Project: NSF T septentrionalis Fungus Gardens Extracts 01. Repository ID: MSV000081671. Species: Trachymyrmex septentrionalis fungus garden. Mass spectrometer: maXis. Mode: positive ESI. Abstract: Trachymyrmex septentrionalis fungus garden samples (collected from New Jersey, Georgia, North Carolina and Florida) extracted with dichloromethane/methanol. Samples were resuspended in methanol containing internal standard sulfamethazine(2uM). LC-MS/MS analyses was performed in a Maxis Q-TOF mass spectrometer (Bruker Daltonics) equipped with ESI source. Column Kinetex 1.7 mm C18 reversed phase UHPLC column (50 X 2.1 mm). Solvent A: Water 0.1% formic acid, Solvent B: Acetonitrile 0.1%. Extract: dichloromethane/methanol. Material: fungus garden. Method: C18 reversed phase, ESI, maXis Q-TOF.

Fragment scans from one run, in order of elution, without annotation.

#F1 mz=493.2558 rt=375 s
INTENSE (above 33% of base peak) at m/z 493.2530.
MODERATE (8-33%) at m/z 184.0732, 449.1905, 338.0535, 347.7646, 434.8661, 491.2770, 306.2281, 211.1526, 239.1442, 203.1489, 347.0980, 432.0819, 265.1090, 269.1339, 454.2476, 326.1318, 471.2394, 491.3398.
FAINT (below 8%) at m/z 239.9622, 259.1691, 429.0698, 197.1280, 476.3049, 261.0948, 326.2112, 308.1694, 437.2145.

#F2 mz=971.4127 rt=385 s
INTENSE (above 33% of base peak) at m/z 971.4084.
MODERATE (8-33%) at m/z 428.6545, 695.4898, 184.0745, 838.4025, 605.1569, 911.3748, 605.0890, 829.8462, 707.2369, 713.6503, 674.7744, 725.6411, 832.4561, 498.2754, 297.0815, 968.5958, 550.2903, 715.8405, 912.4086, 570.6890, 912.3208, 335.1204, 697.2350, 801.3751, 888.4620, 915.4077, 626.2178.

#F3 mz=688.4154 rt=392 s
INTENSE (above 33% of base peak) at m/z 184.0733, 549.4811.
MODERATE (8-33%) at m/z 584.2045, 390.7299, 385.1991, 185.0777, 413.7388, 357.6502, 573.4782, 489.3600, 600.3549, 273.1931, 395.2165, 457.8438, 558.7692, 380.1785, 353.2555, 466.2156, 486.3026, 476.2691, 553.3005, 230.1125, 499.3845, 646.7704, 643.4399, 243.1935, 361.1625, 289.0950.

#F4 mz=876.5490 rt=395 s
INTENSE (above 33% of base peak) at m/z 184.0751.
MODERATE (8-33%) at m/z 856.5298, 698.4362, 199.0776, 364.0965, 685.4293, 726.4267, 859.5571, 524.4891, 858.5175, 537.7159, 771.4337, 866.4219, 797.7499, 479.3217, 876.5520, 824.5255, 842.5720, 856.4340, 857.4767, 577.2391, 767.0151, 303.1902, 516.1619, 747.2795, 779.0353, 416.8406, 492.6996.

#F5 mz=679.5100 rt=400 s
INTENSE (above 33% of base peak) at m/z 351.2459, 184.0736, 352.2536, 349.2399.
MODERATE (8-33%) at m/z 350.2345, 327.0272, 365.1333, 535.4758, 633.2413, 497.3736, 586.0710, 293.2288, 247.1103, 186.0733, 383.2254, 231.9945, 335.1484, 563.5234, 481.2459, 465.3445, 392.9181, 313.2730, 328.1420, 432.2494, 236.1585, 376.6880, 181.0950, 489.2337.

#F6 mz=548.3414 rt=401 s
INTENSE (above 33% of base peak) at m/z 368.2791, 263.2367.
MODERATE (8-33%) at m/z 535.3756, 202.0682, 369.2773, 278.1704, 195.1823, 335.2313, 402.7835, 236.1447, 415.0747, 184.0742, 255.1760, 184.1099, 437.2622, 175.1480, 245.9305, 234.1199, 311.7993, 422.2017, 327.1788, 349.1794, 325.2462, 265.0432, 285.0381, 545.3481, 354.0263, 256.9360.

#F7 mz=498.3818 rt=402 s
INTENSE (above 33% of base peak) at m/z 498.3795, 236.1493.
MODERATE (8-33%) at m/z 237.1539, 480.3576, 184.0777.
FAINT (below 8%) at m/z 480.3898, 356.2065, 223.1393, 344.2366, 265.2004, 217.1202, 337.2878, 323.0407, 365.6836, 419.1667, 437.3719, 481.3744, 345.1996, 354.1287, 382.2535, 474.0548, 189.1285, 367.9820, 445.2928, 266.1443, 325.0584, 362.0098, 421.7628.

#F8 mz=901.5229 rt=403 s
INTENSE (above 33% of base peak) at m/z 325.2721, 184.0762, 326.2733.
MODERATE (8-33%) at m/z 901.5262, 291.0289, 898.4968, 516.1066, 211.0403, 551.5952, 290.9989, 533.2644, 498.2742, 720.4365, 558.3527, 577.5030, 781.1967, 417.6509, 493.2299, 314.2697, 509.1057, 184.1223, 288.1174, 785.9201, 752.4172, 499.0942, 551.9696, 811.0697, 519.4076.

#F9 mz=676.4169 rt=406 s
INTENSE (above 33% of base peak) at m/z 184.0755, 535.4711, 365.1371.
MODERATE (8-33%) at m/z 536.4810, 674.4703, 209.1159, 199.1519, 642.4419, 444.1321, 558.3594, 656.4680, 614.3694, 234.2356, 233.1089, 185.0852, 349.2438, 550.2737, 557.3260, 444.0602, 359.1456, 598.2285, 292.9944, 238.1205, 644.3752, 379.2006, 398.1794, 251.2348, 523.3683.

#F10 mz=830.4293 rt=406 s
INTENSE (above 33% of base peak) at m/z 483.3717, 184.0696.
MODERATE (8-33%) at m/z 214.0704, 484.3688, 564.3206, 187.0718, 826.5035, 527.4109, 213.0323, 278.9483.
FAINT (below 8%) at m/z 435.0997, 443.7572, 479.2626, 595.2851, 237.9356, 559.8116, 261.1351, 520.6573, 348.8571, 443.0739, 485.2642, 506.0382, 777.3568, 233.0951, 484.1562, 196.0570, 243.1146, 536.3984.

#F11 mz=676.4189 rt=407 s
INTENSE (above 33% of base peak) at m/z 184.0739, 365.1375, 674.4677.
MODERATE (8-33%) at m/z 419.1303, 366.1376, 456.3318, 535.4691, 391.0262, 459.1644, 433.2798, 317.2069, 411.1676, 227.1319, 581.3788, 578.6583, 367.2539, 371.1875, 456.6927, 225.2242, 619.3120, 372.1230, 318.6865, 578.5067, 516.2570, 458.1441, 263.1531, 349.2203, 437.1788.

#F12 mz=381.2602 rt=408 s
INTENSE (above 33% of base peak) at m/z 381.2627.
MODERATE (8-33%) at m/z 363.2410, 348.2630, 226.1859, 249.2048, 354.0285, 187.0289, 263.0761, 379.2304, 365.3210, 257.0851, 275.1284, 306.1737, 236.1427, 297.0980, 203.1405, 339.2222.
FAINT (below 8%) at m/z 327.1878, 365.2932.

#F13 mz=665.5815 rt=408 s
INTENSE (above 33% of base peak) at m/z 351.2996, 369.3135, 184.0734, 352.2858, 411.3572, 387.3231, 370.3159, 353.2802, 523.4666.
MODERATE (8-33%) at m/z 365.1314, 333.2867, 663.3499, 366.1433, 524.4710, 237.2209, 611.5742, 665.5756, 650.3899, 348.3250, 472.0581, 569.3187, 308.2972, 370.2892, 663.4157, 353.3142, 442.2102, 565.5276, 573.8019.

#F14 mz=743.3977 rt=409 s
INTENSE (above 33% of base peak) at m/z 483.3675.
MODERATE (8-33%) at m/z 184.0744, 484.3696, 381.2633, 227.1259, 313.2726, 314.2720, 405.0799, 422.7516.
FAINT (below 8%) at m/z 419.2269, 365.1369, 603.5457, 509.7391, 507.8584, 175.1120, 404.2588, 365.0998, 406.2987, 426.3004, 248.1435, 655.4172, 561.2801, 599.4897, 363.2997, 555.1243, 646.8594, 248.1132, 284.0616.

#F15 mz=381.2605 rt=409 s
INTENSE (above 33% of base peak) at m/z 381.2562.
MODERATE (8-33%) at m/z 363.2539, 331.2235, 238.1125, 307.9733, 281.1321, 333.2432, 251.9853, 249.1804, 198.1547, 255.1443.
FAINT (below 8%) at m/z 364.2456, 215.0764, 303.3114, 319.1794, 363.2898, 349.1624, 264.2034, 378.2016.

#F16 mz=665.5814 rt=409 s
INTENSE (above 33% of base peak) at m/z 351.2973, 184.0731, 352.3005, 387.3215, 333.2899, 369.3088, 523.4787, 524.4745.
MODERATE (8-33%) at m/z 411.3658, 365.1315, 370.3172, 388.3257, 353.2882, 665.5792, 663.3694, 633.4471, 185.0793, 565.5134, 527.2235, 334.2786, 299.2595, 663.3236, 290.1754, 348.3151, 609.4076, 179.1423, 366.1386, 237.2282.

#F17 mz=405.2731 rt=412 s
INTENSE (above 33% of base peak) at m/z 290.2133, 184.0757, 291.2143.
MODERATE (8-33%) at m/z 228.9789, 198.1238, 185.0736, 365.2526, 246.9988, 370.9314, 307.3738, 225.0408, 399.1678, 266.8733, 304.1555, 320.1242, 224.1455, 245.1297, 388.3011, 389.0485, 308.2303, 371.2505, 195.0261, 332.9788.
FAINT (below 8%) at m/z 366.8432, 298.9199, 213.0177, 305.1876, 223.1701.

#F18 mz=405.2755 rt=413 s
INTENSE (above 33% of base peak) at m/z 290.2112, 184.0742.
MODERATE (8-33%) at m/z 360.2124, 192.1471, 284.1852, 269.1382, 332.8693, 265.1701, 291.2088, 277.2111, 288.2037, 185.0796, 292.1142, 315.2364, 339.2792, 390.2454, 192.9571, 365.2513, 249.2022, 279.1755, 371.1084, 375.0168, 386.1841, 362.8266, 306.1946, 223.1435, 236.1613, 283.0607.

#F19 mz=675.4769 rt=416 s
INTENSE (above 33% of base peak) at m/z 349.2314.
MODERATE (8-33%) at m/z 350.2394, 184.0739, 349.2818, 535.4666, 351.2397, 325.2757, 365.1313, 347.2306, 536.4651.
FAINT (below 8%) at m/z 472.0074, 672.4609, 673.3494, 352.2490, 535.0770, 301.7375, 307.1499, 348.2396, 475.3840, 263.2382, 672.9293, 398.1622, 472.3683, 613.1700, 659.3860, 350.2861, 563.5099, 619.8336.

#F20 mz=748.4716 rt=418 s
INTENSE (above 33% of base peak) at m/z 184.0738.
MODERATE (8-33%) at m/z 748.4725, 603.5286, 460.2655, 715.0513, 405.6517, 227.1237, 255.1674, 687.2672, 268.2643, 338.2394, 477.3058, 663.4064, 396.7554, 199.1349, 440.6903.
FAINT (below 8%) at m/z 393.2910, 496.3255, 731.5253, 223.1177, 369.1876, 441.2734, 471.1296, 587.4211, 220.0558, 436.1268, 292.2488, 367.2217.

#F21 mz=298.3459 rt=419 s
INTENSE (above 33% of base peak) at m/z 298.3443.
MODERATE (8-33%) at m/z 186.2190.
FAINT (below 8%) at m/z 268.2651, 265.1306, 193.2060, 208.0928, 253.1948, 277.1950, 212.8538, 283.1626, 252.0432.

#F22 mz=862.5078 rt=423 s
INTENSE (above 33% of base peak) at m/z 184.0756, 602.4771.
MODERATE (8-33%) at m/z 862.5084, 604.4713, 603.4818, 185.0766, 829.5271, 860.5755.
FAINT (below 8%) at m/z 630.3224, 263.1223, 465.2634, 645.1667, 674.4382, 740.4290, 728.4827, 207.1157, 478.1516, 440.2562, 385.2828, 475.3295, 652.8341, 184.1065, 561.3733, 768.4092, 309.2334, 827.5552, 763.0191, 290.2045.

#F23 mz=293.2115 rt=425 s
INTENSE (above 33% of base peak) at m/z 293.2157.
MODERATE (8-33%) at m/z 280.1953, 275.1583, 235.0560, 237.1429, 195.0890.
FAINT (below 8%) at m/z 259.0922, 218.8148.

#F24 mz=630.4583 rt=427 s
INTENSE (above 33% of base peak) at m/z 612.4437, 474.3767, 613.4473.
MODERATE (8-33%) at m/z 374.2112, 347.2123, 475.3925, 272.1503, 421.1819, 502.3201, 627.3812, 270.1432, 612.8227, 232.0833, 356.2012, 584.3910, 229.0930, 479.3897.
FAINT (below 8%) at m/z 488.3910, 614.4603, 532.3231, 221.1544, 333.1445, 357.2173, 200.1279, 334.1462, 500.2859, 358.1170, 528.2260.

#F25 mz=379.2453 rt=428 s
INTENSE (above 33% of base peak) at m/z 379.2445.
MODERATE (8-33%) at m/z 225.0359, 373.9941, 201.1389, 347.2248, 212.0649, 335.1893, 311.2965.
FAINT (below 8%) at m/z 288.7835.

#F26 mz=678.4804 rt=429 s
INTENSE (above 33% of base peak) at m/z 184.0737.
MODERATE (8-33%) at m/z 536.4767, 535.4630, 247.2098, 379.2494, 319.2201, 248.2062, 186.0836, 380.2431, 291.1748, 621.3270, 291.2296, 266.1047, 191.1107, 488.7112, 530.8160, 335.2625, 337.1038, 551.7957, 349.2831, 579.4805, 639.2278, 582.4366, 676.4849, 452.3005, 559.3987, 273.2243, 503.3272.

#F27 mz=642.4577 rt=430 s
INTENSE (above 33% of base peak) at m/z 642.4623, 639.4054, 472.3611, 640.4186.
MODERATE (8-33%) at m/z 473.3653, 406.2398, 348.1358, 624.4518.
FAINT (below 8%) at m/z 236.1580, 272.2046, 313.1546, 397.2493, 580.3464, 601.0114, 311.2707, 373.1562, 455.3574, 521.2647, 323.0143, 500.3237, 456.3633, 544.8692, 403.1787, 347.1981, 388.2291, 425.1133, 425.2046, 407.2531.

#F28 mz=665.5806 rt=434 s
INTENSE (above 33% of base peak) at m/z 351.2995, 369.3084, 184.0733, 352.2875, 333.2913.
MODERATE (8-33%) at m/z 387.3235, 665.5791, 411.3556, 523.4684, 237.2217, 353.2855, 370.3120, 524.4841, 293.2091, 185.0776, 371.3074, 388.3147, 272.2621, 349.2809, 268.2608, 334.2982.
FAINT (below 8%) at m/z 313.2680, 455.2652, 523.5302, 369.3831, 518.7891, 225.2318, 525.4717.

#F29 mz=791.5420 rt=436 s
INTENSE (above 33% of base peak) at m/z 467.3130.
MODERATE (8-33%) at m/z 468.3184, 347.2198.
FAINT (below 8%) at m/z 469.3207.

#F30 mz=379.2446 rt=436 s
INTENSE (above 33% of base peak) at m/z 379.2462.
MODERATE (8-33%) at m/z 273.1030, 351.2744, 213.0868, 235.2139, 298.0350, 357.2221, 253.1985, 304.2119, 214.1363.
FAINT (below 8%) at m/z 339.2386, 255.0387, 308.1608, 199.1407, 234.1209, 363.2972, 335.2393, 266.9040.
